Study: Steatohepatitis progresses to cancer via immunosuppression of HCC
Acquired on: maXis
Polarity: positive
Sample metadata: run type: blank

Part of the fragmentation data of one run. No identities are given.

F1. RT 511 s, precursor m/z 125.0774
[
84.0448/34
84.9592/100
115.9632/16
]

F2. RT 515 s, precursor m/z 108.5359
[
86.0053/41
86.9994/30
96.0076/100
106.0315/29
]

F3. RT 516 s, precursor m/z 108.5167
[
81.0305/26
87.0025/61
87.9981/14
96.0091/30
96.0265/33
99.9455/20
105.0283/100
]

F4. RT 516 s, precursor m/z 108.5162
[
86.0076/100
86.9960/44
90.9559/17
96.0081/60
106.0263/33
]

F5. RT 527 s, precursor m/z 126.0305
[
84.9587/100
95.0075/13
102.9474/10
107.0171/15
112.0043/14
115.9617/8
126.0299/46
]

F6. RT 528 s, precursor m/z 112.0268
[
79.0161/13
81.0073/10
84.9929/10
88.0028/28
92.9915/7
93.0180/14
96.9496/8
97.0079/40
98.0094/17
100.0105/7
105.9895/18
106.0133/9
109.0179/7
112.0275/100
]

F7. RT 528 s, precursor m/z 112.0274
[
81.0006/18
88.0036/21
91.0922/29
93.0189/100
97.0065/30
98.0052/30
99.0167/49
100.0122/36
100.1193/19
106.0126/18
107.0152/25
109.0176/20
110.0154/23
112.0280/94
]

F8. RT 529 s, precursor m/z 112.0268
[
78.9986/8
82.9794/3
88.0113/13
89.0003/7
93.0194/23
93.8976/9
94.0212/6
98.0088/26
100.0094/10
103.0200/7
106.0151/24
109.0297/12
112.0284/100
]

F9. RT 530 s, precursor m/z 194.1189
[
103.0465/8
130.0062/14
131.0549/10
135.0417/68
136.0402/10
136.0648/10
149.0005/12
150.1122/9
152.1219/11
158.0190/16
178.1025/8
182.0575/10
184.0102/10
194.1208/100
]

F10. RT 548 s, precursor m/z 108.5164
[
77.9976/66
82.9940/100
85.0105/54
87.0003/76
88.9991/73
93.0197/80
95.0018/88
105.0279/98
]

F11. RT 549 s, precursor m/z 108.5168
[
87.0016/100
96.0262/32
98.0142/75
105.0297/20
]

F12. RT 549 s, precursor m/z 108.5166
[
77.9968/25
86.9480/47
87.0054/100
95.0102/32
]

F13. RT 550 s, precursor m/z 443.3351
[
209.0822/3
221.2309/3
226.9570/3
228.0274/3
263.2392/4
279.1379/3
312.0076/3
316.0979/3
369.7025/3
376.0017/3
377.2658/4
412.9388/3
430.7292/3
443.3351/100
]

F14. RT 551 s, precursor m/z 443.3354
[
135.0063/4
135.0292/4
160.9609/3
166.0779/3
202.8495/3
238.9669/3
339.2205/3
348.8607/3
381.0304/3
420.8321/4
424.0717/3
435.7495/3
441.3192/5
443.3340/100
]

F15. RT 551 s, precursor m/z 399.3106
[
135.0033/5
192.0903/5
210.0189/5
212.0144/5
220.0338/6
220.9598/5
226.0560/6
240.0965/5
265.1711/6
313.0965/5
357.0792/5
360.0448/5
374.1925/5
399.3096/100
]

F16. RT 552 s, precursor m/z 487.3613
[
91.0623/4
127.1141/6
156.9719/5
184.0707/4
262.8918/4
308.9527/5
369.1598/5
394.1065/4
403.2000/5
419.8206/4
462.0748/4
464.9102/4
475.2187/4
487.3617/100
]

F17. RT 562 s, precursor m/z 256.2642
[
102.0883/12
149.0127/9
166.9239/4
186.9644/6
194.1630/6
212.1331/9
223.1317/8
233.9139/9
241.0675/7
251.9059/7
256.2668/100
]

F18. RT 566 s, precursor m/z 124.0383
[
123.0547/6
123.0728/2
123.0908/12
124.0382/100
124.0873/44
]

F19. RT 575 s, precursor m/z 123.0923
[
88.0221/25
123.0908/100
]

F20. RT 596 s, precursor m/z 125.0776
[
84.0423/100
116.9701/51
]

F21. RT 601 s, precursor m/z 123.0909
[
78.0318/33
83.0644/58
84.0437/32
91.0272/46
93.0714/33
98.9425/35
106.0606/33
107.0249/54
107.0588/23
123.0882/100
]

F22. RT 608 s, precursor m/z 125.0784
[
84.9445/5
98.0160/7
102.9684/5
107.0624/11
115.9620/32
125.0755/100
]

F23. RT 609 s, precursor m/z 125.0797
[
78.0331/91
84.9585/63
114.0188/88
118.9999/69
123.0935/100
]

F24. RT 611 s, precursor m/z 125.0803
[
80.0390/14
84.9582/16
97.0240/11
101.0275/12
125.0810/100
]

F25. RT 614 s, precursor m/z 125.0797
[
80.0443/45
109.0378/28
125.0800/100
]

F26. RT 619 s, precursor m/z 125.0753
[
84.9598/100
101.9381/35
115.9648/21
116.0266/32
116.9698/64
]

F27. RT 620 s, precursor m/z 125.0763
[
80.0483/13
84.0433/22
98.0181/17
115.9643/48
116.9739/44
117.9587/15
125.0776/100
]

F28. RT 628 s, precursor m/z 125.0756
[
107.0639/14
115.9610/22
125.0787/100
]

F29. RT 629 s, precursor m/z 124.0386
[
80.0475/4
83.0547/5
102.9711/5
115.9633/3
116.9725/10
122.0198/5
124.0370/100
]

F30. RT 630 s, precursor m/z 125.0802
[
83.0597/100
84.9576/65
96.0436/45
119.8961/80
]

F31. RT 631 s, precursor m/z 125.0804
[
84.0489/35
96.0403/41
107.0575/25
114.9674/31
116.9711/100
]

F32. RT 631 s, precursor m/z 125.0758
[
102.9710/34
115.9648/99
116.9719/100
123.0581/24
]

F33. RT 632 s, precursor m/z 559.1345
[
224.0654/14
225.0351/7
299.0585/6
317.0930/7
360.9033/6
372.1084/16
373.1037/28
422.8267/7
466.0906/8
514.9924/8
521.2030/7
539.3629/7
556.2101/7
559.1320/100
]

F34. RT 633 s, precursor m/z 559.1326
[
123.0872/12
151.9957/11
223.0582/16
253.2875/12
298.9667/10
310.9692/13
337.9895/11
357.0700/14
373.0903/15
374.1031/19
408.9838/11
418.9772/10
495.2431/12
559.1310/100
]

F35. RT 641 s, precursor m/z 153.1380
[
80.0483/11
135.0320/9
153.1404/100
]

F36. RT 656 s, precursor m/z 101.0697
[
88.0227/8
98.0059/8
101.0676/100
]

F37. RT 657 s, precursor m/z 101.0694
[
79.9954/6
84.0377/5
98.0070/22
101.0696/100
]

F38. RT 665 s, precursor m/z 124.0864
[
114.0199/4
115.9675/6
124.0852/100
]

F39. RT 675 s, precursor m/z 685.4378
[
158.9619/8
186.1255/18
217.1970/7
346.6991/9
362.2339/12
396.3275/10
438.2800/7
485.3510/8
508.1639/9
549.0450/12
554.3823/10
599.2745/8
679.4613/12
685.4412/100
]

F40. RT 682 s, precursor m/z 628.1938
[
223.0651/47
224.0640/21
225.0474/41
267.0044/29
283.0324/16
285.0074/30
300.0638/22
355.0681/56
356.0733/23
359.0210/35
371.0987/100
372.1029/37
373.1013/23
445.1149/44
]

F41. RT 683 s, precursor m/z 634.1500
[
210.0140/5
225.0544/15
281.0551/5
287.0039/8
290.9998/5
354.1518/5
356.0701/6
357.0270/6
359.0710/6
362.0276/6
371.1078/7
373.0983/17
374.0894/7
634.1485/100
]

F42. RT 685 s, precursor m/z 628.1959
[
223.0646/42
224.0642/12
225.0435/32
227.0444/12
281.0493/10
285.0128/16
297.0824/15
299.0677/14
355.0708/44
356.0751/23
371.1009/100
372.1031/35
373.0956/15
445.1197/23
]

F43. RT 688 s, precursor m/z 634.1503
[
220.9379/9
244.8929/9
270.9819/9
332.8846/11
356.0602/10
357.0734/12
361.0717/10
373.1003/21
374.1033/13
447.1222/21
556.5480/10
587.0869/15
589.8232/10
634.1563/100
]

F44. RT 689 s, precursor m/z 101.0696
[
83.0836/7
88.9986/9
98.0042/16
99.0020/8
101.0695/100
]

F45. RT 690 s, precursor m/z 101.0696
[
98.0065/14
101.0709/100
]

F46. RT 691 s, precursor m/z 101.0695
[
94.9674/8
98.0060/12
98.9970/3
101.0697/100
]

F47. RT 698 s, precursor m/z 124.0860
[
83.0589/4
124.0855/100
]

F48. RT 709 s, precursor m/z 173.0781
[
111.9673/10
130.0462/10
130.0596/10
131.0677/16
151.9270/10
161.9142/9
173.0799/100
]

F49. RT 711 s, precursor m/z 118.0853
[
116.9681/13
117.0693/6
117.9628/5
118.0852/100
118.1454/5
]

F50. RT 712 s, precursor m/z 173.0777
[
126.1325/10
130.0595/12
133.9293/19
151.9438/6
153.9528/5
155.9653/5
173.0798/100
]

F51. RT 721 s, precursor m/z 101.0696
[
82.0613/4
98.0080/6
99.0096/6
101.0689/100
]

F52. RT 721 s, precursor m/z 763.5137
[
101.0690/100
133.0915/8
184.0723/31
241.8984/8
341.3150/6
478.7629/6
526.9651/7
591.5284/10
706.1541/8
752.4052/7
759.5637/7
760.6029/15
761.5892/7
763.5235/14
]

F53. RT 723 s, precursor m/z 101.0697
[
100.0762/15
100.8581/7
101.0497/10
101.0706/100
]

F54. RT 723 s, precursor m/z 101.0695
[
88.0227/8
98.0066/6
101.0707/100
]

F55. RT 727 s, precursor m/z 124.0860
[
115.9635/1
124.0855/100
]

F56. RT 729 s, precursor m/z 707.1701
[
103.0706/5
223.0593/5
224.0583/8
225.0453/7
357.0709/9
358.0712/4
371.1036/11
372.1005/7
431.0832/8
447.1224/6
495.2694/6
704.8303/6
705.4595/9
707.1696/100
]

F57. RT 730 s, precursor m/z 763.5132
[
101.0699/100
102.1271/4
184.0376/7
184.0742/52
185.0754/11
227.1597/5
250.9560/5
512.7960/5
674.7611/6
676.0895/5
706.4930/5
759.6227/6
760.5874/12
761.8557/6
]

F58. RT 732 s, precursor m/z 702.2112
[
184.0738/45
223.0635/64
225.0424/55
299.0627/100
300.0601/32
355.0746/44
356.0652/33
359.0278/33
371.1043/97
373.1013/33
445.1151/43
446.1238/57
467.3080/42
699.4858/38
]

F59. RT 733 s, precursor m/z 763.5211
[
101.0687/100
102.0729/9
182.8957/9
184.0730/76
185.0772/7
529.0306/5
586.8969/6
592.1822/7
655.5507/6
759.5681/9
760.5778/6
761.5498/6
761.6024/11
763.5215/6
]

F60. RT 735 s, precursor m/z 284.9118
[
153.0884/13
228.8921/15
230.8856/10
232.8618/17
233.9012/15
238.8844/21
243.8838/39
251.9124/10
261.8926/100
262.8974/16
263.8904/10
279.9025/32
280.9120/16
283.2329/13
]

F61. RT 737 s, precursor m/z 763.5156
[
101.0702/100
102.0711/13
103.1286/4
117.0873/4
184.0726/35
279.2824/4
339.2929/4
706.4973/9
759.5768/8
760.5566/5
760.6068/8
761.4885/5
761.6187/5
763.5239/5
]

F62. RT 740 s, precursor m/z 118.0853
[
103.9566/4
118.0852/100
]

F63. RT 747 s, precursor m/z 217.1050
[
86.0958/9
97.0998/7
169.9564/9
173.0397/6
180.0013/10
217.1041/100
]

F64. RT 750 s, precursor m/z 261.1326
[
118.9579/7
138.1043/9
161.0882/7
167.0804/10
175.0329/9
180.8687/4
189.0905/7
233.1234/6
233.9049/12
238.8769/4
239.8745/8
250.0177/5
259.2777/6
261.1299/100
]

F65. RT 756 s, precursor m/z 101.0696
[
88.9997/2
94.9335/2
98.0072/4
101.0693/100
]

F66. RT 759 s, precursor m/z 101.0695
[
98.0078/6
101.0702/100
]

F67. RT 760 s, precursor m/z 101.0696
[
89.0004/13
98.0050/12
101.0694/100
]

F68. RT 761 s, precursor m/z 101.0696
[
88.9991/3
101.0693/100
]

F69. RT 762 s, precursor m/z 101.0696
[
89.0001/9
99.0072/3
101.0690/100
]

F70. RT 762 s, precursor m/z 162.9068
[
90.9759/12
114.9539/9
119.0621/12
121.0168/12
127.9769/13
136.9824/8
143.9528/7
146.0737/11
147.0753/12
148.0881/10
155.9884/9
162.9061/100
]

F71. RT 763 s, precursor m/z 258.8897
[
80.9457/46
90.9764/55
149.1347/57
160.1354/35
162.9791/51
175.1461/32
192.0751/35
201.0991/36
212.0926/33
218.9637/33
230.8700/33
234.9013/36
237.9999/29
257.1351/100
]

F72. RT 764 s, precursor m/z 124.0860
[
116.9707/1
124.0858/100
]

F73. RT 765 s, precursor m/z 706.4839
[
101.0940/3
115.0755/3
117.0919/4
157.1193/6
184.0701/3
236.1685/3
325.8902/3
409.2600/3
690.9936/4
691.2258/3
704.4745/12
704.8381/5
704.9674/10
706.4863/100
]

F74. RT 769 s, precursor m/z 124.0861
[
115.9664/1
124.0861/100
]

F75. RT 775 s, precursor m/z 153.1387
[
96.0778/4
110.0728/2
153.1407/100
]

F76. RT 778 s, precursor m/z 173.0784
[
130.0609/17
131.0772/5
133.9349/8
151.9421/6
158.0966/6
173.0784/100
]

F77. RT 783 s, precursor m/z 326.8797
[
90.9766/30
158.9653/56
192.8757/18
220.8779/20
233.8992/33
238.8782/20
243.8853/54
245.8845/30
261.8951/100
263.8933/23
279.9045/44
281.8975/19
284.9117/24
325.0847/26
]

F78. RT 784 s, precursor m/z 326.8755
[
90.9738/100
135.0030/15
158.9637/62
162.9063/16
210.8872/22
238.8804/15
243.8831/28
245.8782/15
253.9060/13
261.8989/83
262.9006/19
263.8946/17
279.9038/35
302.9265/40
]

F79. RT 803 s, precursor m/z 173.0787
[
132.0806/7
173.0799/100
]

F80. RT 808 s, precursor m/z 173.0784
[
129.9433/4
130.0598/5
131.0556/6
151.9399/8
173.0786/100
]

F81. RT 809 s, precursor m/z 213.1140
[
130.0856/17
152.1089/8
172.0910/11
177.0871/10
213.1156/100
]

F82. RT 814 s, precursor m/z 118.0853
[
101.0604/7
114.9699/8
115.9633/7
118.0861/100
]

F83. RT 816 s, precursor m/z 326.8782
[
90.9761/100
132.0975/10
158.9620/32
190.9031/8
195.9617/8
220.8634/9
226.9477/9
243.8912/14
261.8932/14
264.8911/8
265.2446/9
284.8060/10
284.9214/12
286.9970/9
]

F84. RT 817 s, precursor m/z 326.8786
[
90.9750/100
124.0895/9
158.9628/66
177.0883/8
200.8528/9
216.9280/18
237.1100/8
238.8780/20
243.8947/9
258.8922/8
261.8942/40
279.9021/29
281.9010/8
284.8708/8
]

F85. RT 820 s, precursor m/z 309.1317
[
82.9435/16
90.9747/9
142.9051/9
168.0375/13
175.0423/8
184.0430/14
208.9117/9
224.7785/12
252.8780/12
261.1006/13
267.0097/15
279.1276/11
306.7634/12
309.1308/100
]

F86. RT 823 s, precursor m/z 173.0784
[
133.9330/4
158.0736/5
173.0785/100
]

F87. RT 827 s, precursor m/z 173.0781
[
130.0578/16
173.0774/100
]

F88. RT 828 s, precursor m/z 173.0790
[
87.0423/8
127.0724/6
130.0582/17
131.0805/5
173.0805/100
]

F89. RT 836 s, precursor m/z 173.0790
[
130.0608/9
132.0656/5
173.0787/100
]

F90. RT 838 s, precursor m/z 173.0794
[
113.0666/4
169.9452/8
173.0793/100
]

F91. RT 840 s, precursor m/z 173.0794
[
102.0622/9
106.0623/7
121.0700/9
173.0786/100
]
